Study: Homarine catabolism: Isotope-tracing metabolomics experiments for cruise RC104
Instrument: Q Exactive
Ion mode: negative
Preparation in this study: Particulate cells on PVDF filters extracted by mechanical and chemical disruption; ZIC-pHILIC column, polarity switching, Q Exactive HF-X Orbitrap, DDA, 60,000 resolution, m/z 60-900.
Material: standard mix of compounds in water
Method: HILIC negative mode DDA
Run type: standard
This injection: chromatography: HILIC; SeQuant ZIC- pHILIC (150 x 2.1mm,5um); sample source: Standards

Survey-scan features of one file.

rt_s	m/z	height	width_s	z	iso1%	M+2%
4	211.946	3.4e4	6	-	-	-
5	63.991	4.3e4	32	-	-	-
5	114.935	2.4e4	26	-	-	-
5	167.952	1.7e4	46	-	-	-
6	125.898	1.6e4	14	-	-	-
8	71.013	1.2e4	12	-	-	-
10	61.990	2.0e4	52	-	-	-
10	61.008	1.1e4	7	-	-	-
12	61.115	8.8e4	18	-	-	-
13	61.003	1.8e4	42	-	-	-
13	95.984	1.2e4	9	-	-	-
14	66.008	6.2e4	26	-	-	-
14	104.024	1.6e4	13	-	-	-
14	67.029	1.5e4	9	-	-	-
16	215.993	1.8e4	12	-	-	-
16	184.062	1.2e4	7	-	-	-
16	61.991	1.1e4	7	-	-	-
17	62.992	1.2e4	14	-	-	-
17	312.011	1.2e4	37	-	-	-
21	124.000	1.4e4	21	-	-	-
21	115.006	1.2e4	11	-	-	-
22	139.050	1.5e4	13	-	-	-
24	130.040	8.0e4	6	-	-	-
24	121.051	6.5e4	8	-	-	-
24	147.067	5.7e4	5	-	-	-
24	171.067	5.6e4	5	-	-	-
24	157.051	5.5e4	6	-	-	-
24	150.066	5.3e4	14	-	-	-
24	159.067	5.1e4	6	-	-	-
24	90.008	4.0e4	9	-	-	-
24	162.066	3.3e4	6	-	-	-
24	144.056	3.1e4	5	-	-	-
24	189.077	2.5e4	5	-	-	-
24	149.046	2.3e4	5	-	-	-
24	198.078	1.8e4	11	-	-	-
24	135.030	1.1e4	9	-	-	-
24	200.093	1.1e4	13	-	-	-
24	158.071	1.0e4	9	-	-	-
24	127.050	1.0e4	15	-	-	-
25	61.017	6.7e4	10	-	-	-
25	61.998	4.7e4	20	-	-	-
25	61.026	2.6e4	31	-	-	-
25	82.953	1.3e4	30	-	-	-
26	61.036	6.0e4	14	-	-	-
26	121.028	2.5e4	10	-	-	-
26	133.944	1.2e4	15	-	-	-
26	212.035	1.0e4	9	-	-	-
29	141.000	8.6e4	94	-	-	-
29	241.217	1.6e4	9	-	-	-
29	212.111	1.0e4	8	-	-	-
31	212.027	1.2e4	5	-	-	-
33	130.930	1.9e4	54	-	-	-
33	215.993	1.4e4	37	-	-	-
33	135.035	1.1e4	6	-	-	-
33	67.029	1.1e4	13	-	-	-
34	62.993	1.0e4	14	-	-	-
35	235.133	1.1e4	17	-	-	-
35	157.086	1.1e4	10	-	-	-
36	211.066	1.4e4	22	-	-	-
36	94.985	9.7e3	14	-	-	-
38	165.077	1.7e4	9	-	-	-
38	100.003	1.0e4	31	-	-	-
39	95.060	9.9e3	39	-	-	-
39	89.013	9.9e3	9	-	-	-
42	145.051	8.8e4	11	-	-	-
42	121.051	6.4e4	10	-	-	-
42	163.062	6.3e4	9	-	-	-
42	133.051	6.2e4	10	-	-	-
42	147.067	5.9e4	13	-	-	-
42	118.040	5.0e4	10	-	-	-
42	211.280	4.8e4	18	-	-	-
42	171.067	4.2e4	8	-	-	-
42	211.912	4.1e4	10	-	-	-
42	175.062	3.6e4	5	-	-	-
42	135.066	3.6e4	10	-	-	-
42	212.236	3.1e4	29	-	-	-
42	162.066	2.7e4	11	-	-	-
42	144.056	2.7e4	11	-	-	-
42	90.008	2.4e4	10	-	-	-
42	149.046	2.1e4	13	-	-	-
42	189.077	2.0e4	13	-	-	-
42	135.055	1.9e4	6	-	-	-
42	119.024	1.7e4	9	-	-	-
42	156.056	1.7e4	10	-	-	-
42	140.046	1.6e4	9	-	-	-
42	112.050	1.5e4	13	-	-	-
42	152.045	1.4e4	30	-	-	-
42	174.078	1.3e4	13	-	-	-
42	160.051	1.1e4	13	-	-	-
42	173.046	1.1e4	10	-	-	-
42	119.048	9.7e3	14	-	-	-
43	215.067	1.4e4	25	-	-	-
43	96.959	9.7e3	17	-	-	-
44	76.987	7.9e4	8	-	-	-
44	84.019	2.3e4	6	-	-	-
44	98.035	1.5e4	24	-	-	-
44	135.030	1.5e4	11	-	-	-
44	87.007	1.2e4	12	-	-	-
44	116.034	1.0e4	14	-	-	-
45	212.027	1.0e4	9	-	-	-
48	98.966	3.0e4	24	-	-	-
49	156.942	1.3e4	57	-	-	-
49	133.944	1.1e4	15	-	-	-
49	61.027	1.1e4	10	-	-	-
50	145.051	6.0e4	9	-	-	-
50	61.017	5.7e4	9	-	-	-
50	216.076	1.1e4	14	-	-	-
50	285.271	9.8e3	9	-	-	-
52	61.017	7.8e4	6	-	-	-
53	355.187	1.9e4	56	-	-	-
53	157.011	1.0e4	10	-	-	-
54	160.953	1.8e4	28	-	-	-
54	246.929	1.8e4	60	-	-	-
54	170.996	1.4e4	61	-	-	-
54	160.014	1.3e4	15	-	-	-
54	170.081	1.1e4	54	-	-	-
54	313.909	9.7e3	11	-	-	-
55	138.940	1.8e4	32	-	-	-
55	62.999	1.3e4	23	-	-	-
57	211.280	4.0e4	6	-	-	-
57	204.913	3.9e4	81	-	-	-
58	61.017	8.0e4	14	-	-	-
58	101.034	1.2e4	59	-	-	-
58	211.787	1.2e4	40	-	-	-
58	115.006	1.1e4	51	-	-	-
59	178.933	1.2e4	13	-	-	-
59	211.067	9.9e3	11	-	-	-
61	121.028	3.3e4	36	-	-	-
61	474.286	1.6e4	70	-	-	-
61	160.014	1.4e4	28	-	-	-
61	96.959	1.1e4	14	-	-	-
62	212.018	3.0e4	19	-	-	-
62	76.987	1.9e4	9	-	-	-
62	400.868	1.1e4	28	-	-	-
63	145.051	6.9e4	5	-	-	-
63	93.008	4.0e4	6	-	-	-
63	163.062	3.8e4	11	-	-	-
63	310.877	1.7e4	37	-	-	-
63	144.056	1.3e4	21	-	-	-
64	212.026	1.7e4	5	-	-	-
66	212.055	8.2e4	9	-	-	-
66	331.000	1.1e4	12	-	-	-
66	71.013	9.9e3	24	-	-	-
67	61.992	1.1e4	8	-	-	-
68	61.017	7.4e4	14	-	-	-
68	94.029	1.6e4	10	-	-	-
68	82.953	1.3e4	29	-	-	-
70	334.896	2.0e4	46	-	-	-
70	61.115	1.9e4	16	-	-	-
70	143.070	1.1e4	17	-	-	-
71	211.280	5.0e4	33	-	-	-
71	61.036	2.4e4	12	-	-	-
72	325.184	5.8e4	26	-	-	-
72	339.200	1.2e4	33	-	-	-
72	167.952	1.1e4	9	-	-	-
75	145.051	6.4e4	7	-	-	-
75	133.051	5.7e4	7	-	-	-
75	131.035	5.6e4	5	-	-	-
75	130.040	5.1e4	18	-	-	-
75	159.067	3.3e4	19	-	-	-
75	312.172	1.8e4	16	-	-	-
75	149.046	1.7e4	22	-	-	-
75	160.051	1.4e4	11	-	-	-
75	135.055	1.3e4	10	-	-	-
75	157.010	1.2e4	21	-	-	-
76	134.035	5.5e4	12	-	-	-
76	121.051	5.2e4	23	-	-	-
76	61.036	4.6e4	43	-	-	-
76	128.034	1.6e4	63	-	-	-
76	145.970	1.4e4	34	-	-	-
76	110.024	1.0e4	57	-	-	-
77	545.101	3.9e4	25	1	23	22
77	121.028	2.9e4	7	-	-	-
77	212.362	1.4e4	31	-	-	-
77	262.145	1.3e4	16	-	-	-
77	76.990	9.6e3	12	-	-	-
79	311.169	7.5e4	34	-	-	-
79	212.017	3.0e4	37	-	-	-
79	239.067	2.3e4	12	-	-	-
79	127.896	1.1e4	12	-	-	-
79	110.043	1.1e4	17	-	-	-
79	279.163	1.1e4	20	-	-	-
79	142.004	1.0e4	13	-	-	-
80	212.873	4.7e4	18	-	-	-
80	297.153	4.0e4	29	-	-	-
80	265.148	3.5e4	16	-	-	-
80	160.948	2.4e4	100	-	-	-
82	144.964	8.6e4	27	-	-	-
82	290.140	1.6e4	7	-	-	-
83	76.987	2.9e4	22	-	-	-
83	263.939	2.8e4	11	-	-	-
83	61.002	1.6e4	28	-	-	-
83	87.007	1.4e4	60	-	-	-
83	212.112	1.0e4	17	-	-	-
84	121.028	3.0e4	9	-	-	-
84	96.055	2.8e4	15	-	-	-
84	323.063	1.9e4	16	-	-	-
84	146.035	1.3e4	29	-	-	-
86	333.192	8.6e4	16	1	25	-
86	333.155	1.6e4	10	-	-	-
87	215.067	1.1e4	13	-	-	-
87	131.070	9.8e3	9	-	-	-
88	117.091	1.1e4	16	-	-	-
89	171.138	7.5e4	21	-	-	-
89	84.027	1.3e4	15	-	-	-
91	175.097	4.7e4	13	-	-	-
91	229.144	2.8e4	16	-	-	-
91	82.048	2.4e4	139	-	-	-
91	215.993	1.5e4	41	-	-	-
91	289.165	1.1e4	8	-	-	-
92	317.124	5.0e4	16	-	-	-
92	211.912	5.0e4	11	-	-	-
92	253.144	2.0e4	18	-	-	-
92	305.082	1.2e4	8	-	-	-
92	400.868	1.2e4	15	-	-	-
93	212.236	4.3e4	22	-	-	-
96	258.135	2.3e4	18	-	-	-
96	114.935	1.4e4	32	-	-	-
96	185.154	1.2e4	17	-	-	-
96	212.362	9.5e3	7	-	-	-
98	303.108	5.4e4	16	-	-	-
98	343.027	2.3e4	20	-	-	-
98	344.048	2.0e4	14	-	-	-
99	145.050	4.7e4	12	-	-	-
99	165.040	2.4e4	25	-	-	-
99	215.128	1.8e4	20	-	-	-
99	219.012	1.3e4	9	-	-	-
100	303.034	7.9e4	16	-	-	-
100	217.107	6.2e4	12	-	-	-
100	157.051	3.4e4	18	-	-	-
100	127.050	1.2e4	16	-	-	-
101	145.051	6.3e4	14	-	-	-
101	121.051	5.0e4	13	-	-	-
101	282.051	3.1e4	15	-	-	-
101	135.066	2.2e4	8	-	-	-
101	245.103	1.8e4	21	-	-	-
101	84.044	1.4e4	19	-	-	-
101	169.123	1.3e4	8	-	-	-
101	145.086	1.2e4	25	-	-	-
103	147.083	5.4e4	4	-	-	-
103	131.070	5.0e4	12	-	-	-
103	177.091	3.9e4	12	-	-	-
103	273.098	3.6e4	29	-	-	-
103	197.118	2.6e4	13	-	-	-
103	408.998	1.9e4	16	-	-	-
104	147.065	7.9e4	9	-	-	-
104	122.035	5.5e4	10	-	-	-
104	121.028	4.9e4	11	-	-	-
104	134.071	3.1e4	10	-	-	-
104	240.043	2.9e4	10	-	-	-
104	108.019	2.9e4	12	-	-	-
104	175.062	2.3e4	11	-	-	-
104	121.040	1.7e4	11	-	-	-
104	132.867	1.6e4	47	-	-	-
104	189.077	1.6e4	11	-	-	-
104	61.004	1.5e4	27	-	-	-
104	149.046	1.4e4	11	-	-	-
104	115.050	1.1e4	53	-	-	-
104	368.080	1.1e4	10	-	-	-
104	94.029	1.0e4	8	-	-	-
104	140.045	1.0e4	12	-	-	-
104	235.133	9.9e3	16	-	-	-
104	120.019	9.9e3	11	-	-	-
105	223.097	1.7e4	20	-	-	-
105	100.003	1.1e4	7	-	-	-
107	108.052	7.0e4	30	-	-	-
107	110.035	4.5e4	17	-	-	-
107	76.987	3.9e4	8	-	-	-
107	244.119	2.3e4	12	-	-	-
107	177.077	1.9e4	12	-	-	-
107	152.045	1.9e4	22	-	-	-
107	107.037	1.5e4	10	-	-	-
107	101.034	1.3e4	13	-	-	-
107	172.062	1.2e4	13	-	-	-
107	91.039	1.0e4	8	-	-	-
108	61.017	7.7e4	5	-	-	-
108	163.062	3.7e4	14	-	-	-
108	144.056	1.7e4	11	-	-	-
108	160.014	1.3e4	9	-	-	-
108	212.114	1.0e4	17	-	-	-
108	194.988	9.5e3	9	-	-	-
110	201.112	6.8e4	13	-	-	-
110	213.113	5.8e4	14	-	-	-
110	212.123	1.9e4	53	-	-	-
110	337.330	1.3e4	16	-	-	-
111	131.034	3.3e4	23	-	-	-
111	117.054	2.9e4	14	-	-	-
111	146.071	1.6e4	22	-	-	-
111	146.035	1.3e4	16	-	-	-
112	171.102	2.7e4	16	-	-	-
112	173.081	1.7e4	6	-	-	-
112	141.055	1.7e4	31	-	-	-
113	203.092	4.6e4	11	-	-	-
113	100.011	1.6e4	21	-	-	-
113	169.050	1.2e4	13	-	-	-
114	159.065	6.2e4	13	-	-	-
114	121.028	4.7e4	19	-	-	-
114	96.984	2.3e4	35	-	-	-
114	61.004	2.0e4	9	-	-	-
114	172.047	1.3e4	10	-	-	-
116	159.048	4.4e4	14	-	-	-
116	61.026	2.0e4	73	-	-	-
116	138.940	1.9e4	21	-	-	-
116	137.438	1.7e4	15	-	-	-
116	212.026	1.6e4	30	-	-	-
116	273.917	1.1e4	17	-	-	-
117	275.114	4.5e4	15	-	-	-
117	149.060	3.0e4	28	-	-	-
117	310.878	1.6e4	40	-	-	-
117	127.075	1.5e4	18	-	-	-
117	550.586	1.2e4	7	-	-	-
117	185.117	1.0e4	7	-	-	-
119	74.992	5.0e4	59	-	-	-
119	61.036	4.9e4	15	-	-	-
119	191.038	2.5e4	10	-	-	-
119	139.075	2.2e4	16	-	-	-
119	61.002	2.1e4	57	-	-	-
119	159.102	1.6e4	23	-	-	-
120	141.000	6.8e4	30	-	-	-
121	80.916	6.3e4	36	-	-	-
121	61.998	3.7e4	18	-	-	-
121	221.185	2.8e4	9	-	-	-
121	102.026	2.7e4	19	-	-	-
121	127.050	1.4e4	10	-	-	-
122	228.931	8.2e4	105	-	-	-
122	171.011	4.2e4	18	-	-	-
122	138.019	3.6e4	42	-	-	-
122	244.905	2.4e4	25	-	-	-
122	94.029	2.1e4	27	-	-	-
124	211.280	4.5e4	7	-	-	-
124	136.939	1.8e4	15	-	-	-
124	136.998	1.4e4	14	-	-	-
125	211.912	5.0e4	13	-	-	-
125	294.903	4.2e4	45	-	-	-
125	136.994	1.7e4	18	-	-	-
125	96.910	1.3e4	10	-	-	-
126	272.019	2.2e4	21	-	-	-
127	193.086	3.2e4	10	-	-	-
127	134.071	2.3e4	15	-	-	-
127	95.984	1.6e4	33	-	-	-
127	132.019	1.6e4	11	-	-	-
127	188.092	1.5e4	9	-	-	-
127	123.019	1.3e4	35	-	-	-
127	101.034	1.2e4	12	-	-	-
129	229.071	6.2e4	11	-	-	-
129	550.597	1.8e4	20	-	-	-
130	271.082	6.5e4	13	-	-	-
130	113.060	1.4e4	7	-	-	-
130	117.091	1.3e4	11	-	-	-
131	206.082	7.4e4	10	-	-	-
131	68.013	7.1e4	12	-	-	-
131	93.017	2.0e4	29	-	-	-
133	157.086	2.4e4	24	-	-	-
133	125.898	1.7e4	69	-	-	-
133	158.955	1.4e4	80	-	-	-
135	297.153	2.0e4	13	-	-	-
136	135.044	4.6e4	12	-	-	-
136	125.899	2.7e4	16	-	-	-
136	215.993	1.6e4	17	-	-	-
137	211.280	5.0e4	10	-	-	-
137	212.874	4.9e4	13	-	-	-
137	99.262	2.6e4	6	-	-	-
137	98.754	2.4e4	5	-	-	-
137	212.124	1.5e4	6	-	-	-
138	212.018	3.3e4	42	-	-	-
138	148.010	2.6e4	11	-	-	-
138	63.991	2.0e4	20	-	-	-
138	115.004	1.3e4	6	-	-	-
140	61.036	4.4e4	13	-	-	-
140	238.127	3.5e4	15	-	-	-
141	141.000	7.4e4	22	-	-	-
141	186.078	4.9e4	12	-	-	-
141	76.987	4.6e4	6	-	-	-
141	96.910	2.8e4	21	-	-	-
141	71.013	2.7e4	19	-	-	-
141	129.018	2.5e4	8	-	-	-
141	61.005	2.2e4	15	-	-	-
142	123.080	5.9e4	5	-	-	-
142	61.998	4.7e4	23	-	-	-
142	111.055	4.4e4	13	-	-	-
142	145.983	1.6e4	12	-	-	-
143	65.997	6.4e4	9	-	-	-
143	316.151	5.3e4	8	-	-	-
143	141.055	4.8e4	4	-	-	-
143	105.935	4.5e4	157	-	-	-
143	114.018	4.0e4	12	-	-	-
143	123.044	4.0e4	7	-	-	-
143	117.018	3.9e4	9	-	-	-
143	146.027	3.6e4	5	-	-	-
143	127.075	2.6e4	12	-	-	-
143	138.030	1.8e4	10	-	-	-
143	93.000	1.4e4	18	-	-	-
144	123.901	6.6e4	116	-	-	-
144	61.036	4.2e4	17	-	-	-
144	205.071	4.1e4	15	-	-	-
144	124.000	3.5e4	30	-	-	-
144	201.040	3.0e4	7	-	-	-
144	100.039	2.6e4	18	-	-	-
144	144.056	1.9e4	8	-	-	-
144	119.034	1.7e4	13	-	-	-
